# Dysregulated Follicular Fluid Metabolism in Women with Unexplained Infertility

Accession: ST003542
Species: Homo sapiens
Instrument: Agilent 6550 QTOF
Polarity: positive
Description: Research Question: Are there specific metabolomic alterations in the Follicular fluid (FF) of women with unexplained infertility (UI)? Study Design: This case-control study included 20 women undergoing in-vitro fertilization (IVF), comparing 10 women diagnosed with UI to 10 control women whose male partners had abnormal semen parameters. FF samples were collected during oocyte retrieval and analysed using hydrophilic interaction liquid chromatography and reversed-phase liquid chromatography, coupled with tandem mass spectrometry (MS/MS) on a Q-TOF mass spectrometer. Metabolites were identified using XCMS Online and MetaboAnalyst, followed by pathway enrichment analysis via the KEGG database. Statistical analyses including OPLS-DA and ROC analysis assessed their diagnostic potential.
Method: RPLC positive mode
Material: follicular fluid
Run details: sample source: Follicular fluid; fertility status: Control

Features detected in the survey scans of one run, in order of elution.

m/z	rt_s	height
936.8855	971	3.5e3
754.6844	971	3.5e3
686.6184	971	3.1e3
962.9026	971	2.9e3
512.4116	971	2.6e3
950.9014	971	2.5e3
948.8855	971	2.5e3
628.4925	971	2.4e3
767.6888	971	2.2e3
833.7348	971	1.9e3
352.2075	971	1.8e3
702.5242	971	1.8e3
882.7563	971	1.7e3
179.1063	971	1.6e3
866.8080	976	1.0e4
768.7012	976	9.4e3
784.6592	976	8.7e3
863.7823	976	7.8e3
860.7624	976	5.2e3
792.7006	976	3.8e3
509.4993	976	3.0e3
935.8746	976	2.4e3
895.8375	976	2.4e3
642.5587	976	2.3e3
764.5683	976	2.2e3
352.3181	976	2.2e3
868.8130	976	2.1e3
150.0253	976	2.1e3
770.7049	976	1.9e3
438.3737	976	1.9e3
784.7191	976	1.7e3
806.7165	979	5.2e3
532.3785	979	2.3e3
871.7400	979	1.9e3
604.4349	979	1.9e3
620.4322	979	1.9e3
468.3849	979	1.8e3
547.3967	979	1.7e3
596.6032	984	9.2e3
639.6534	984	6.3e3
289.1668	984	4.8e3
625.6371	984	3.5e3
771.6465	984	3.4e3
510.4330	984	3.2e3
716.5309	984	3.0e3
652.6627	984	2.1e3
548.3603	984	1.8e3
618.4508	984	1.8e3
734.4065	984	1.7e3
670.4351	984	1.7e3
128.1054	988	4.1e3
540.5333	988	3.6e3
435.2750	988	2.8e3
309.3237	988	2.5e3
113.1315	988	1.9e3
530.3997	988	1.8e3
408.3648	993	7.6e3
452.3907	993	5.9e3
364.3395	993	5.8e3
496.4166	993	5.3e3
420.2563	993	4.9e3
436.3939	993	4.3e3
540.4421	993	4.1e3
506.3304	993	3.6e3
480.4206	993	3.5e3
468.2972	993	3.2e3
584.4666	993	3.1e3
392.3701	993	3.1e3
474.2832	993	3.1e3
478.2981	993	3.0e3
475.2918	993	2.8e3
513.3536	993	2.8e3
240.1790	993	2.7e3
376.2282	993	2.6e3
524.4508	993	2.5e3
308.2049	993	2.2e3
614.4801	993	2.0e3
105.0688	993	1.9e3
193.1573	993	1.9e3
462.2751	993	1.8e3
572.4841	996	1.1e4
298.2004	996	9.6e3
516.4214	996	9.4e3
614.5661	996	6.4e3
545.4557	996	5.9e3
114.0903	996	4.8e3
550.6236	996	4.1e3
478.3855	996	3.7e3
493.4037	996	3.2e3
512.4992	996	2.8e3
158.0950	996	2.7e3
612.5501	996	2.6e3
575.0927	996	2.6e3
448.2962	996	2.5e3
326.2205	996	2.4e3
472.4334	996	2.3e3
179.0705	996	2.2e3
518.4000	996	1.9e3
388.2509	996	1.7e3
354.3342	996	1.7e3
369.3800	1001	9.7e3
356.2400	1001	7.6e3
246.2407	1001	7.4e3
331.2174	1001	7.4e3
302.3029	1001	7.2e3
326.3753	1001	7.1e3
376.1991	1001	6.3e3
251.1256	1001	6.3e3
311.1829	1001	5.7e3
355.3654	1001	5.2e3
336.3231	1001	5.1e3
290.2668	1001	5.0e3
358.3279	1001	4.6e3
381.3810	1001	3.9e3
242.2825	1001	3.7e3
121.0378	1001	3.5e3
122.0958	1001	3.3e3
303.3038	1001	3.2e3
338.2282	1001	2.9e3
558.2869	1001	2.9e3
272.2563	1001	2.8e3
218.2099	1001	2.8e3
416.3692	1001	2.5e3
332.2138	1001	2.4e3
646.3540	1001	2.4e3
230.2461	1001	2.3e3
209.1178	1001	2.3e3
315.1844	1001	2.2e3
332.2785	1001	2.2e3
330.3333	1001	2.1e3
242.2091	1001	2.1e3
330.2102	1001	2.0e3
118.1220	1001	2.0e3
344.2043	1001	2.0e3
430.3860	1001	2.0e3
244.2249	1001	2.0e3
327.2975	1001	1.9e3
254.2458	1001	1.9e3
299.3031	1001	1.9e3
504.3841	1001	1.9e3
223.1321	1001	1.8e3
316.2085	1001	1.8e3
402.3544	1001	1.8e3
374.3230	1001	1.7e3
390.3184	1001	1.7e3
233.1129	1001	1.6e3
300.2881	1001	1.6e3
286.2138	1001	1.5e3
703.5694	1005	9.5e3
296.1834	1005	3.5e3
678.4672	1005	3.3e3
214.2515	1005	3.3e3
288.2876	1005	2.6e3
390.2614	1005	2.2e3
608.3860	1005	2.0e3
399.3548	1011	6.3e3
485.3547	1011	5.3e3
650.4321	1011	4.3e3
622.4029	1011	3.8e3
427.3854	1011	3.7e3
312.3596	1011	3.6e3
296.2921	1011	3.3e3
340.3903	1011	3.2e3
594.3708	1011	2.8e3
580.3568	1011	2.2e3
324.3236	1011	1.8e3
370.2920	1011	1.3e3
371.3237	1016	1.1e4
268.2614	1016	7.3e3
494.3201	1016	5.8e3
546.3496	1016	5.4e3
518.3180	1016	5.2e3
568.3343	1016	4.2e3
113.0832	1016	3.3e3
256.2981	1016	3.1e3
355.2143	1016	2.9e3
510.3517	1016	2.5e3
228.2666	1016	2.4e3
542.3185	1016	2.3e3
482.3199	1016	1.8e3
238.0991	1016	1.4e3
300.9126	1016	1.4e3
252.8989	1016	1.2e3
112.9770	1016	1.1e3
194.8580	1016	9.1e2
139.9866	1016	8.2e2
229.1203	1016	8.1e2
201.0414	1021	6.0e3
143.9984	1021	4.9e3
468.3044	1021	4.6e3
188.0339	1021	3.0e3
173.0111	1021	2.6e3
151.1111	1021	2.3e3
235.1671	1021	2.1e3
128.1421	1021	2.0e3
294.1587	1021	1.8e3
702.2331	1021	1.7e3
146.9936	1021	1.5e3
112.8946	1021	1.4e3
115.0800	1021	1.2e3
172.1679	1021	1.1e3
125.0693	1021	1.1e3
132.8884	1021	1.0e3
139.1212	1021	1.0e3
302.9094	1021	9.5e2
167.1055	1021	9.2e2
160.0032	1021	9.2e2
191.1058	1021	7.3e2
191.1406	1021	7.1e2
184.0637	1026	8.8e3
112.9986	1026	3.4e3
123.0802	1026	3.1e3
163.1209	1026	3.1e3
162.1115	1026	3.0e3
177.0528	1026	2.0e3
125.9854	1026	1.7e3
268.1522	1026	1.6e3
149.0600	1026	1.4e3
188.0903	1026	1.1e3
324.7331	1026	1.0e3
130.0846	1026	9.8e2
382.6912	1026	8.8e2
362.6981	1026	8.5e2
420.6563	1026	6.6e2
418.6587	1026	6.5e2
201.1250	1026	6.3e2
434.6321	1026	5.3e2
131.9289	1029	3.2e3
236.1475	1029	2.5e3
138.0540	1029	2.5e3
127.0722	1029	2.3e3
108.0562	1029	2.0e3
150.9413	1029	1.6e3
217.1029	1029	1.2e3
147.1154	1029	9.2e2
190.9312	1029	8.9e2
145.0669	1029	7.9e2
188.0684	1029	7.8e2
326.7317	1029	7.7e2
123.1156	1029	7.0e2
167.1413	1029	6.6e2
192.0153	1029	5.4e2
480.6112	1029	5.1e2
424.6745	1029	5.0e2
103.0538	1029	4.0e2
152.0560	1033	5.2e3
112.0989	1033	1.9e3
310.7577	1033	1.1e3
368.7145	1033	1.0e3
125.0591	1033	9.4e2
252.7988	1033	6.4e2
100.9558	1033	6.1e2
132.0795	1033	5.9e2
254.8208	1033	5.2e2
380.6947	1033	5.2e2
208.1338	1033	5.2e2
273.1074	1033	5.0e2
364.6952	1033	4.4e2
428.6724	1033	3.6e2
144.1006	1036	1.2e4
132.1011	1036	2.9e3
135.0437	1036	1.8e3
308.7600	1036	1.5e3
151.0832	1036	1.4e3
366.7178	1036	1.1e3
145.0637	1036	1.0e3
250.8020	1036	1.0e3
163.0733	1036	9.5e2
190.8465	1036	9.3e2
248.8045	1036	8.8e2
145.0010	1036	8.2e2
306.7629	1036	7.9e2
289.9352	1036	7.7e2
201.0996	1036	4.5e2
194.1163	1037	5.7e3
333.1019	1037	1.8e3
143.1163	1037	9.6e2
161.0580	1037	8.4e2
164.9278	1037	7.3e2
192.9265	1037	6.1e2
173.0591	1037	5.1e2
154.1297	1037	4.5e2
101.1052	1037	4.1e2
148.9436	1038	4.9e3
252.1410	1038	9.1e2
185.1268	1038	8.5e2
287.9386	1038	7.8e2
146.0596	1038	6.4e2
155.9734	1038	5.2e2
115.9579	1038	3.5e2
133.9266	1041	1.3e3
141.0892	1041	8.7e2
198.1218	1041	6.6e2
145.0339	1041	5.8e2
157.0178	1044	6.8e2
196.8620	1044	5.6e2
159.9725	1044	5.1e2
170.1252	1044	5.0e2
166.0850	1044	4.8e2
144.9802	1044	4.5e2
245.0976	1044	3.3e2
169.9882	1047	7.1e2
165.0331	1047	5.8e2
155.1146	1047	5.5e2
117.9941	1047	4.9e2
100.0384	1047	4.7e2
183.0042	1047	4.1e2
114.9833	1049	1.9e3
190.9423	1049	7.7e2
222.1111	1049	6.2e2
201.0108	1049	5.6e2
144.9961	1049	5.3e2
210.0778	1049	4.4e2
326.9150	1049	3.4e2
234.0891	1049	3.1e2
171.1114	1050	3.8e3
175.0167	1050	1.3e3
137.0387	1050	1.2e3
139.0354	1050	1.0e3
240.0268	1050	7.5e2
280.9092	1050	5.6e2
154.9844	1050	5.1e2
279.2298	1050	4.6e2
133.0658	1050	4.4e2
207.0600	1050	4.3e2
105.0308	1050	4.2e2
313.2703	1050	3.6e2
119.0275	1052	8.4e3
101.0173	1052	2.2e3
141.9580	1052	1.9e3
213.0159	1052	1.2e3
178.0714	1052	8.3e2
102.9474	1052	6.9e2
258.0421	1052	5.6e2
179.9890	1052	5.1e2
150.0564	1052	4.9e2
345.1663	1052	4.4e2
168.0636	1052	4.0e2
260.0582	1052	3.7e2
163.0344	1054	4.5e3
376.8963	1054	1.6e3
195.0345	1054	1.3e3
211.0199	1054	9.4e2
193.0807	1054	9.1e2
172.9879	1054	6.5e2
241.0098	1054	6.0e2
270.9154	1054	5.8e2
191.0834	1054	5.8e2
138.9886	1054	5.6e2
129.9701	1054	5.4e2
211.0834	1054	4.0e2
328.9571	1054	4.0e2
197.0299	1055	2.1e3
161.0376	1055	1.6e3
147.0220	1055	1.3e3
214.9704	1055	1.2e3
117.0485	1055	8.6e2
156.9752	1055	7.9e2
136.9937	1055	7.2e2
199.0427	1055	6.4e2
192.9372	1055	6.1e2
201.0053	1055	6.1e2
216.9679	1055	5.4e2
140.9618	1055	4.1e2
169.0556	1055	4.0e2
199.0002	1057	9.8e3
121.0242	1057	5.3e3
257.0418	1057	3.7e3
162.0507	1057	2.4e3
221.1115	1057	9.2e2
241.0466	1057	8.6e2
239.0304	1057	7.3e2
227.0147	1057	7.0e2
145.0975	1057	6.9e2
352.3362	1057	5.1e2
103.9547	1057	4.8e2
177.0688	1060	8.6e3
197.0043	1060	5.7e3
112.0986	1060	1.7e3
207.0793	1060	1.5e3
229.0102	1060	1.2e3
434.8543	1060	6.0e2
140.0688	1060	6.0e2
113.1305	1060	5.4e2
121.0065	1060	5.2e2
250.9798	1060	4.7e2
155.0418	1060	4.7e2
189.0352	1060	3.9e2
209.0747	1061	3.4e3
218.0216	1061	7.7e2
138.9629	1061	6.8e2
133.0432	1061	6.0e2
195.0626	1061	5.9e2
316.9682	1061	5.1e2
258.9270	1061	5.1e2
146.0911	1061	4.7e2
420.8580	1061	2.8e2
158.9724	1062	3.8e3
255.0460	1062	1.2e3
102.0128	1062	7.5e2
